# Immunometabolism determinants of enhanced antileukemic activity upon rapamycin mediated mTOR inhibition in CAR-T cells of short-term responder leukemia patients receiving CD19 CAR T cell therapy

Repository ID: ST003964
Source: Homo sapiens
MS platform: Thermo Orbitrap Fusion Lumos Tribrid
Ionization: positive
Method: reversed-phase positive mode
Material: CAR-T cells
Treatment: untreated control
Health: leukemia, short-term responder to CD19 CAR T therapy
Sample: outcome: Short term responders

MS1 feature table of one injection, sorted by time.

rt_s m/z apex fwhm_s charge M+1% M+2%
98 649.0787 8.4e5 5 - - -
98 498.9587 4.4e5 6 - - -
98 361.1828 3.4e5 4 - - -
98 189.0734 3.2e5 4 - - -
98 717.1148 1.9e6 4 1 22 -
98 694.0877 1.8e6 4 1 22 -
98 672.1061 1.8e6 4 1 25 -
98 163.9403 1.4e6 16 - - -
98 374.5258 1.2e6 3 2 54 -
98 392.0343 1.2e6 5 - - -
98 222.0119 8.8e5 3 2 22 -
98 401.9896 7.3e5 4 - - -
98 499.9662 6.9e5 5 - - -
98 726.0247 6.1e5 4 - - -
98 367.0438 6.0e5 3 - - -
98 749.0523 5.9e5 4 - - -
98 1019.1690 5.8e5 3 1 46 -
98 716.0697 5.6e5 4 - - -
98 378.9621 5.0e5 4 - - -
98 468.0289 4.8e5 5 - - -
98 214.5077 4.5e5 3 - - -
98 363.0126 4.1e5 3 - - -
98 144.9611 4.0e5 15 - - -
98 363.5155 3.8e5 3 - - -
98 1041.1489 3.6e5 4 - - -
99 135.9453 1.6e6 14 - - -
99 446.9873 1.2e6 4 1 20 -
99 586.1689 8.8e5 4 1 26 -
99 223.0311 6.8e5 4 - - -
99 112.0505 6.8e5 4 - - -
99 1042.1954 6.3e5 4 1 48 -
99 428.0082 6.3e5 4 - - -
99 386.0264 5.1e5 5 - - -
99 436.9584 4.7e5 5 - - -
99 102.9702 4.0e5 18 - - -
99 437.9661 4.0e5 5 - - -
99 214.0255 3.6e5 4 - - -
99 739.0964 3.5e5 4 - - -
99 1064.1760 3.1e5 3 - - -
99 211.5229 3.1e5 3 - - -
